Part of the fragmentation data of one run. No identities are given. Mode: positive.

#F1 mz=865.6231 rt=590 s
ProductMz	Intensity [%]
97.104	6.0
123.122	6.1
184.073	57.8
265.270	5.9
303.192	4.7
305.982	5.0
393.296	5.8
502.504	4.6
520.519	6.7
521.504	4.7
603.536	5.3
605.547	7.6
679.555	7.9
865.624	100.0

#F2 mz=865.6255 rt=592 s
ProductMz	Intensity [%]
95.085	9.5
162.957	5.7
184.073	100.0
265.269	7.6
317.061	4.6
503.496	6.5
520.521	13.2
521.508	5.0
604.534	13.9
605.550	7.7
606.556	5.8
862.574	6.3
863.658	7.1
865.625	63.2

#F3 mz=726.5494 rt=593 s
ProductMz	Intensity [%]
146.982	13.3
184.073	20.2
337.274	100.0
338.277	17.9
339.289	58.6
363.290	17.2
390.277	8.8
392.292	15.3
542.491	67.3
543.494	23.8
585.524	13.9
666.480	70.8
667.485	27.4
726.554	16.3

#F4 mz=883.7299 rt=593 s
ProductMz	Intensity [%]
184.072	100.0
184.177	1.1
185.075	10.2
186.076	2.5
449.286	1.1
627.526	1.5
725.561	1.5
879.704	1.7
880.710	10.3
881.719	9.5
883.735	3.3

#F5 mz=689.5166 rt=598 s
ProductMz	Intensity [%]
99.108	1.8
121.104	1.7
125.060	1.4
132.098	1.8
133.091	2.7
166.059	1.4
184.072	39.1
196.070	2.4
223.095	1.6
379.216	1.6
505.375	1.5
591.575	1.8
687.518	2.1
689.516	100.0

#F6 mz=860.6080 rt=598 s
ProductMz	Intensity [%]
104.107	1.6
146.982	1.6
184.073	100.0
185.077	13.8
186.077	3.5
262.251	5.8
500.481	3.6
518.491	7.7
519.488	2.9
856.708	7.9
857.573	2.5
857.717	10.7
858.589	2.2
858.719	2.6

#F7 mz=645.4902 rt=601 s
ProductMz	Intensity [%]
111.081	1.0
236.237	0.8
239.089	1.0
252.258	1.0
261.174	1.0
264.033	0.9
264.268	13.5
265.273	3.1
282.282	2.6
323.133	0.9
471.371	0.9
490.453	1.0
643.496	1.7
645.489	100.0

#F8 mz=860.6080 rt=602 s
ProductMz	Intensity [%]
184.073	100.0
185.076	17.0
262.253	27.0
263.256	7.1
280.265	5.3
488.482	3.1
500.484	5.4
518.491	27.4
519.492	9.6
842.596	6.7
843.605	3.3
856.705	6.9
857.715	9.5
858.702	3.4

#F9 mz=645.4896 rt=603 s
ProductMz	Intensity [%]
95.124	6.7
111.047	5.2
173.096	6.2
180.150	5.6
184.073	6.9
211.214	6.2
252.268	10.4
264.268	56.4
265.272	5.6
282.280	26.3
626.407	5.5
630.634	5.6
643.394	5.8
645.493	100.0

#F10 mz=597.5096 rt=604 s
ProductMz	Intensity [%]
89.061	35.2
104.105	58.3
119.083	35.9
123.043	38.5
124.088	37.0
125.004	39.9
133.086	100.0
151.103	40.6
177.111	67.0
184.071	72.9
193.078	35.9
295.165	38.8
465.161	34.8
594.484	96.3

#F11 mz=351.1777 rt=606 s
ProductMz	Intensity [%]
81.068	5.9
82.067	6.5
96.082	5.5
104.105	7.0
109.028	3.9
113.057	5.3
125.000	37.9
184.072	100.0
235.089	4.6
245.146	4.1
264.268	86.5
265.267	5.3
291.219	4.7
294.142	4.8

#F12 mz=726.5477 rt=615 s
ProductMz	Intensity [%]
184.073	12.2
337.272	100.0
338.277	18.0
339.289	58.0
363.286	31.5
390.274	11.8
392.295	12.3
542.489	59.0
543.496	25.9
585.520	13.1
587.541	10.4
666.481	66.2
667.485	21.7
726.557	18.5

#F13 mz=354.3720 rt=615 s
ProductMz	Intensity [%]
86.097	12.5
96.071	4.1
125.000	24.8
144.141	3.7
145.099	3.7
158.159	4.0
184.072	39.2
228.230	4.3
264.265	23.2
265.273	10.4
284.294	100.0
285.261	4.4
285.296	11.6
354.372	91.8

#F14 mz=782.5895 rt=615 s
ProductMz	Intensity [%]
95.085	2.9
146.984	3.4
184.073	100.0
185.078	5.6
337.270	14.8
339.289	5.7
361.272	14.3
362.274	3.1
363.287	2.8
389.304	4.6
392.290	2.5
420.327	2.1
639.572	2.4
641.587	4.7

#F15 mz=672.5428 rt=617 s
ProductMz	Intensity [%]
121.102	5.2
137.132	9.4
236.235	35.6
237.238	7.4
256.258	6.7
264.268	100.0
265.267	11.3
282.279	11.2
381.129	5.0
462.453	7.5
475.466	7.7
476.475	6.9
577.499	5.3
670.605	15.8

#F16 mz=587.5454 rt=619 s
ProductMz	Intensity [%]
109.077	7.2
146.985	4.8
151.147	9.4
165.053	5.1
177.092	6.5
179.060	5.0
184.072	11.3
195.102	5.3
207.095	5.5
289.312	5.3
513.213	5.7
527.468	5.3
529.370	5.3
587.545	100.0

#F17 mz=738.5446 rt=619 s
ProductMz	Intensity [%]
95.087	12.3
97.066	11.0
146.975	15.2
164.009	12.5
184.073	100.0
293.283	8.2
330.287	9.1
361.273	59.1
362.267	12.6
378.276	16.7
537.525	10.0
681.484	34.6
683.497	32.6
695.508	8.9

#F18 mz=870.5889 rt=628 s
ProductMz	Intensity [%]
153.143	6.1
184.074	100.0
313.161	11.5
365.107	4.6
381.282	5.3
567.395	5.0
606.549	6.0
668.610	6.2
699.579	4.8
811.547	5.9
812.575	10.7
815.586	12.9
867.395	5.0
870.596	86.2

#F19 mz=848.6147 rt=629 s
ProductMz	Intensity [%]
146.983	4.5
184.073	100.0
185.074	5.6
250.251	26.5
251.255	3.9
264.269	6.1
268.263	4.7
488.484	8.2
506.491	41.3
507.496	18.1
789.573	4.9
791.587	5.2
830.597	8.0
831.612	4.7

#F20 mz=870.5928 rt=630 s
ProductMz	Intensity [%]
146.978	9.6
184.074	79.3
365.273	5.3
570.305	5.6
587.570	6.9
606.543	7.4
811.541	5.2
812.567	7.8
813.579	15.6
815.590	7.0
817.617	5.5
838.608	5.1
868.584	5.6
870.592	100.0

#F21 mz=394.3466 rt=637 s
ProductMz	Intensity [%]
125.094	5.5
134.095	43.4
135.099	9.8
142.078	6.6
167.110	8.2
184.071	6.7
193.045	7.1
251.126	6.1
273.997	6.1
295.112	7.2
322.254	12.9
323.263	16.5
375.178	6.0
394.343	100.0

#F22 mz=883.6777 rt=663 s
ProductMz	Intensity [%]
184.073	17.0
185.073	1.1
187.035	17.5
188.040	2.1
431.348	2.1
451.226	1.1
453.333	100.0
454.336	30.4
455.341	2.8
538.516	1.6
556.522	1.7
557.536	1.5
879.712	1.2
880.716	1.5

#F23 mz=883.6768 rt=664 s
ProductMz	Intensity [%]
99.046	4.4
184.074	62.7
187.037	30.1
311.292	4.5
352.214	4.0
453.334	100.0
454.338	50.4
538.519	9.5
539.523	4.6
556.527	18.2
557.544	4.0
879.702	4.2
880.693	12.3
881.709	7.7

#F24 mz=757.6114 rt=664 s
ProductMz	Intensity [%]
123.040	8.4
146.982	9.6
184.073	100.0
264.266	18.4
323.142	7.2
337.274	23.6
339.286	20.2
363.294	19.0
418.307	7.4
613.549	9.5
614.549	7.8
615.573	12.0
616.566	9.0
757.619	82.2

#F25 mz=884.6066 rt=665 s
ProductMz	Intensity [%]
113.066	2.6
184.072	44.2
185.073	4.6
268.000	2.0
283.017	3.9
387.285	1.8
453.335	4.1
539.517	2.1
557.536	4.4
606.553	1.9
880.714	2.4
881.739	3.0
882.725	1.9
884.605	100.0

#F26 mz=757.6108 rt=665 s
ProductMz	Intensity [%]
161.131	4.9
184.073	100.0
264.273	11.0
329.146	4.5
337.273	16.1
338.281	5.7
339.284	17.7
363.290	19.0
364.294	8.6
365.281	6.4
612.537	5.9
613.554	9.2
617.589	4.5
757.615	71.6

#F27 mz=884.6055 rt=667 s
ProductMz	Intensity [%]
184.073	22.5
184.102	1.5
185.077	1.7
284.018	1.2
300.294	1.7
301.295	2.3
456.204	1.3
457.236	1.8
539.523	1.5
880.707	3.7
881.714	2.4
882.656	1.9
882.732	3.4
884.603	100.0

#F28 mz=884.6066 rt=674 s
ProductMz	Intensity [%]
146.024	0.6
184.073	14.3
185.078	1.1
317.248	0.5
321.164	0.6
483.258	0.5
523.272	0.6
556.531	0.8
713.527	0.6
808.053	0.6
880.708	2.4
881.698	1.0
882.723	0.8
884.605	100.0

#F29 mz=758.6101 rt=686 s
ProductMz	Intensity [%]
123.120	2.6
125.001	2.6
166.167	3.1
184.074	100.0
185.074	7.5
186.079	2.6
337.272	8.6
338.293	3.1
339.292	11.1
363.286	4.1
365.310	3.9
420.318	6.9
756.544	3.1
758.613	18.5

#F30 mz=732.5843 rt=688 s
ProductMz	Intensity [%]
93.067	4.7
169.193	4.3
184.072	100.0
265.257	7.7
307.295	10.5
313.268	4.4
337.272	7.3
338.278	14.0
339.291	58.6
340.293	20.5
392.289	8.4
589.557	9.4
590.552	10.0
592.577	4.4

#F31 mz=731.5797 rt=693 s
ProductMz	Intensity [%]
184.072	100.0
185.075	10.5
266.253	8.3
308.291	10.4
337.274	22.5
338.273	11.9
339.287	69.9
340.294	21.4
390.275	6.4
392.289	17.1
393.296	7.6
587.542	7.2
589.550	21.0
591.556	8.5

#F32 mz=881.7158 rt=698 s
ProductMz	Intensity [%]
124.999	6.2
184.073	100.0
184.123	2.1
185.076	13.2
185.134	1.9
186.079	2.5
264.271	2.4
310.120	1.6
476.209	1.7
537.501	2.1
820.624	3.7
878.692	13.3
879.696	10.5
881.716	7.3

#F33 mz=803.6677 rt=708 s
ProductMz	Intensity [%]
164.006	10.1
184.073	100.0
184.109	6.6
185.074	19.3
208.001	7.9
222.083	6.7
322.311	5.2
387.286	5.9
411.231	4.8
665.578	4.7
800.648	5.6
803.666	6.8

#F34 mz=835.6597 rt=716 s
ProductMz	Intensity [%]
131.084	16.7
135.116	9.7
137.065	9.6
146.987	14.8
151.048	12.2
184.074	100.0
361.271	22.6
389.296	10.9
652.583	12.2
653.614	12.0
747.493	11.1
775.564	10.9
789.594	10.0
835.649	11.2

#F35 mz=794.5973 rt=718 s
ProductMz	Intensity [%]
146.981	3.6
184.073	100.0
185.076	4.1
589.552	5.8
605.544	2.5
606.551	2.0
611.537	2.6
653.550	3.0
654.558	2.2
735.529	13.1
736.530	5.5
737.532	2.1
738.539	1.6
794.601	16.5

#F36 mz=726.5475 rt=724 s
ProductMz	Intensity [%]
135.116	30.0
164.007	41.2
184.072	28.7
337.272	100.0
338.285	21.2
339.291	66.0
363.289	51.7
390.276	21.9
542.491	86.6
543.486	51.1
666.484	64.2
667.491	30.1
681.480	43.0
724.530	21.5

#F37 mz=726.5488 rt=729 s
ProductMz	Intensity [%]
120.967	18.1
146.980	23.6
164.010	23.4
337.273	98.1
338.275	23.8
339.287	49.9
363.287	43.8
542.489	100.0
543.491	26.6
587.532	17.3
666.483	90.1
667.489	37.8
681.484	30.4
724.519	16.5

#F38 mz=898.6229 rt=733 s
ProductMz	Intensity [%]
184.081	8.0
269.217	5.8
306.976	6.7
499.255	5.6
533.383	6.2
715.597	6.5
726.588	6.5
767.559	6.2
810.633	6.6
840.611	7.0
841.609	17.0
842.625	9.7
896.655	5.7
898.621	100.0

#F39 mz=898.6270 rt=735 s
ProductMz	Intensity [%]
123.038	8.0
149.138	7.1
169.049	6.8
237.108	7.1
321.156	6.7
375.186	6.7
389.184	6.5
715.612	6.0
837.569	7.5
840.595	5.9
841.610	9.5
844.611	6.0
897.021	6.2
898.621	100.0

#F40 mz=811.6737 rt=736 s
ProductMz	Intensity [%]
146.981	6.4
184.073	100.0
185.076	6.2
207.998	24.6
253.285	3.0
311.333	3.3
337.275	3.0
369.374	3.4
605.553	6.1
627.529	3.1
628.532	2.4
750.569	3.1
751.533	4.8
752.533	2.2

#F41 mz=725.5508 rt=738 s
ProductMz	Intensity [%]
121.102	32.1
146.982	35.1
164.007	47.5
184.073	25.1
337.272	96.8
339.288	48.3
542.488	89.7
543.500	33.9
583.502	20.4
587.536	21.8
666.484	100.0
667.481	21.9
681.481	50.2
725.554	42.1

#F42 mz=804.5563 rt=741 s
ProductMz	Intensity [%]
146.980	11.9
164.008	13.7
184.074	100.0
387.287	5.3
621.482	28.5
622.481	5.2
745.476	11.7
746.483	5.2
759.543	9.4
761.545	6.7
801.560	5.5
801.656	4.8
802.577	8.7
802.658	7.1

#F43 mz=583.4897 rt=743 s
ProductMz	Intensity [%]
137.055	5.3
163.080	7.8
170.146	4.9
181.076	4.8
184.106	5.4
206.088	5.8
209.083	5.0
221.111	5.0
223.093	6.8
277.117	5.1
295.150	6.1
319.187	4.9
323.150	7.5
583.492	100.0

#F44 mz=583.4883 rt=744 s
ProductMz	Intensity [%]
153.121	8.4
163.075	6.5
164.074	5.2
177.090	4.5
191.103	4.8
195.144	4.9
197.075	9.9
214.158	4.6
291.122	4.7
298.098	4.8
323.151	5.5
337.160	5.2
581.361	4.7
583.489	100.0

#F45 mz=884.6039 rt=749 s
ProductMz	Intensity [%]
99.083	4.5
184.072	20.9
185.074	6.9
189.103	3.9
194.061	3.9
255.116	6.1
281.097	4.2
349.199	5.0
442.213	3.8
513.244	3.6
625.515	4.8
820.625	3.9
880.694	3.7
884.606	100.0

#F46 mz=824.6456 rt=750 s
ProductMz	Intensity [%]
146.980	3.3
184.072	100.0
185.077	6.5
617.578	4.0
761.543	4.7
762.555	3.0
763.555	3.4
764.569	4.7
765.586	7.5
820.622	2.7
821.628	3.2
822.515	2.9
822.629	11.8
824.644	11.1

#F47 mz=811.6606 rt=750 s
ProductMz	Intensity [%]
123.038	2.4
124.999	2.9
146.983	6.5
184.073	100.0
185.076	6.3
186.074	4.9
207.998	23.4
605.543	6.0
606.556	1.9
628.544	3.7
751.524	2.9
751.579	1.9
808.582	2.2
811.667	2.0

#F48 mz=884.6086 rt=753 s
ProductMz	Intensity [%]
176.070	5.8
184.073	29.3
185.079	4.5
255.123	7.7
298.092	5.5
335.179	4.3
337.273	4.2
437.247	4.9
523.312	4.1
533.312	4.2
819.600	4.9
880.729	4.3
881.726	4.3
884.604	100.0

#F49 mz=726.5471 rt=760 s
ProductMz	Intensity [%]
120.966	23.4
146.985	26.1
164.010	35.8
184.075	25.6
264.267	41.4
337.275	97.9
338.276	29.3
339.288	48.3
363.288	41.8
542.490	100.0
543.495	47.8
666.482	84.6
667.486	38.8
724.516	32.0

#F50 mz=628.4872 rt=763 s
ProductMz	Intensity [%]
69.973	5.0
101.071	4.6
137.098	4.5
224.168	5.0
279.165	6.0
296.121	4.4
341.188	5.8
357.062	4.2
383.171	6.5
499.489	4.7
560.500	100.0
561.506	58.5
562.510	9.4
563.505	4.5

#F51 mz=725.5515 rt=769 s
ProductMz	Intensity [%]
137.058	18.4
164.011	22.7
184.072	32.3
279.267	25.2
337.274	83.3
339.283	17.8
542.492	100.0
543.497	20.4
587.536	20.7
666.481	98.2
679.466	32.9
681.483	36.6
685.433	19.0
725.552	66.6

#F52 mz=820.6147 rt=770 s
ProductMz	Intensity [%]
184.074	100.0
330.252	5.3
463.221	6.0
614.563	5.3
616.587	6.9
635.536	12.3
759.538	25.1
760.538	10.2
761.543	25.4
761.604	5.8
762.547	9.5
763.549	13.0
818.599	21.9
820.613	17.0

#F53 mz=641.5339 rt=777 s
ProductMz	Intensity [%]
123.042	7.8
173.085	5.0
207.097	4.5
219.215	5.7
231.108	4.6
233.111	4.5
245.080	4.5
255.087	6.1
293.101	4.7
293.127	5.0
439.241	4.7
473.419	5.1
585.546	4.5
641.531	100.0

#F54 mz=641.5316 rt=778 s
ProductMz	Intensity [%]
123.046	7.0
166.095	6.0
168.078	6.6
195.103	6.8
210.087	6.3
223.101	9.1
239.116	6.1
265.121	6.1
327.174	6.8
329.148	6.7
383.172	6.7
392.205	6.5
510.262	6.4
641.530	100.0

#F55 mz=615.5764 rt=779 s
ProductMz	Intensity [%]
109.025	7.0
133.087	7.4
165.087	12.2
189.105	11.3
209.074	6.5
223.062	6.7
253.110	10.0
253.158	7.0
307.149	8.0
377.203	6.5
612.517	7.0
612.580	7.3
613.546	13.6
615.581	100.0

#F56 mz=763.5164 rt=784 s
ProductMz	Intensity [%]
101.069	85.6
102.076	6.8
146.980	13.3
149.132	6.4
164.010	11.8
184.071	100.0
207.099	7.8
504.519	8.0
603.533	11.4
619.501	16.4
626.524	6.5
707.493	11.2
709.518	9.2
761.522	15.5

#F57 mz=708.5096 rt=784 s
ProductMz	Intensity [%]
184.073	24.8
185.081	5.7
439.205	5.5
495.268	56.8
496.272	21.6
551.326	100.0
552.329	26.2
553.334	8.9
607.389	84.6
608.392	26.2
609.392	8.5
663.453	66.0
664.456	26.5
665.466	6.1

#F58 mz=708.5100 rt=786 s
ProductMz	Intensity [%]
184.072	24.0
439.208	9.2
440.203	5.9
495.265	53.0
496.268	18.8
551.327	100.0
552.329	33.2
553.327	6.4
607.392	97.4
608.395	35.0
609.394	10.2
663.450	69.4
664.455	35.4
665.459	6.9

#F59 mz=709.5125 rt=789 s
ProductMz	Intensity [%]
123.041	5.9
184.070	5.5
439.204	8.1
495.265	71.2
496.265	26.6
551.328	86.9
552.329	36.8
607.389	100.0
608.393	41.9
609.399	15.4
663.453	67.0
664.451	29.6
665.466	11.8
709.516	6.3

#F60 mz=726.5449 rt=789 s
ProductMz	Intensity [%]
184.074	4.0
337.272	16.8
339.289	10.6
363.288	7.0
390.274	2.7
542.486	10.2
543.496	3.5
585.523	2.8
666.481	8.5
667.489	4.2
681.482	3.8
685.434	100.0
686.437	41.6
687.442	11.0

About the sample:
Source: Homo sapiens
Acquired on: maXis
Method: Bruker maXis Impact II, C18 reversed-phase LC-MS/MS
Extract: ethyl acetate and methanol
Clinical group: cystic fibrosis
Material: sputum
Project: Longitudinal CF Sputum Samples
